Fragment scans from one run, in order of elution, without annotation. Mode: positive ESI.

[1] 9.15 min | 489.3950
> 173.1240 32
> 174.0706 33
> 263.1743 29
> 305.1303 50
> 341.2379 34
> 361.1950 100
> 362.1941 48
> 375.3243 37
> 417.2527 43
> 443.2599 34
> 487.3686 70
> 487.4005 83
> 487.5278 31
> 489.3889 68

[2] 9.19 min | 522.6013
> 109.1045 19
> 111.1220 10
> 123.0402 8
> 125.0930 14
> 127.0730 9
> 181.0560 11
> 254.2869 11
> 309.3183 9
> 464.5184 21
> 465.5162 11
> 481.2302 12
> 519.2620 10
> 520.4057 10
> 522.5941 100

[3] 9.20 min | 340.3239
> 100.0787 58
> 123.0799 21
> 131.0865 31
> 132.9870 21
> 183.1186 24
> 197.1105 19
> 203.0435 23
> 231.0640 21
> 254.2764 22
> 257.2623 19
> 283.0895 20
> 298.3096 100
> 299.3098 46
> 337.2204 27

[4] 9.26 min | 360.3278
> 158.9615 81
> 159.0056 87
> 162.1252 94
> 192.1420 77
> 233.0713 79
> 246.1514 87
> 265.0977 79
> 271.1398 100
> 291.1566 94
> 303.1901 85
> 310.3345 72
> 345.1984 94
> 350.7191 72
> 358.1681 85

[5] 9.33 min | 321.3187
> 95.0863 84
> 107.0791 80
> 109.1048 100
> 111.0489 80
> 123.0405 94
> 123.1156 96
> 127.0756 78
> 135.1212 82
> 193.8899 82
> 261.1498 80
> 264.1237 80
> 284.2938 94
> 285.1434 80
> 303.1405 82

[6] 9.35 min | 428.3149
> 109.1083 48
> 153.1258 34
> 158.9654 100
> 165.0606 41
> 167.0997 39
> 188.9090 34
> 197.1320 58
> 241.2738 39
> 249.1147 43
> 267.1925 38
> 271.1731 41
> 295.1476 49
> 363.2871 35
> 389.3406 46

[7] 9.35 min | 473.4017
> 157.0743 16
> 189.0348 15
> 235.0632 19
> 272.1933 16
> 360.3212 16
> 361.1937 15
> 375.2887 16
> 403.2831 15
> 415.2858 26
> 417.3722 17
> 471.2697 27
> 471.3413 16
> 471.3810 18
> 473.3988 100

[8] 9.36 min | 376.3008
> 130.0749 60
> 147.0764 47
> 166.1543 50
> 189.1525 64
> 219.0950 53
> 249.0833 53
> 288.1729 73
> 317.2453 59
> 319.1411 62
> 319.2407 45
> 359.1866 49
> 359.2556 83
> 373.2210 45
> 374.2277 100

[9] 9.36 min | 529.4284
> 121.1023 15
> 169.1281 15
> 193.0880 22
> 211.0913 15
> 221.1531 15
> 235.1304 20
> 288.7103 15
> 357.3204 20
> 357.8267 14
> 473.4051 15
> 527.3427 20
> 527.4020 30
> 527.4396 23
> 529.4224 100

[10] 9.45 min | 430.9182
> 123.0469 24
> 127.0866 27
> 205.0793 30
> 226.9497 100
> 228.8218 22
> 277.1306 23
> 295.9271 24
> 319.1796 22
> 414.3463 31
> 428.2418 23
> 429.2788 45
> 429.2851 34
> 429.3269 27
> 429.3690 41

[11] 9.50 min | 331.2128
> 141.0920 18
> 147.0062 14
> 161.1258 28
> 182.9922 26
> 195.9960 26
> 203.0976 19
> 204.1058 23
> 227.1270 24
> 240.2742 29
> 273.1723 21
> 275.1760 22
> 276.1144 21
> 329.2063 17
> 331.2082 100

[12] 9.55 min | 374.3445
> 103.0541 93
> 105.0702 75
> 109.0714 100
> 109.1026 70
> 150.0928 97
> 150.1208 75
> 214.1093 63
> 221.1144 65
> 251.0943 92
> 288.2299 72
> 316.1539 65
> 317.1633 68
> 319.2296 70
> 358.3370 82

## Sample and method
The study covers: Acropora, Porites
Acquired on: maXis
Material: coral or algae tissue disc
Setting: Malden island
Extract: 70% methanol
Transect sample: A
Method: maXis qTOF positive mode
Title: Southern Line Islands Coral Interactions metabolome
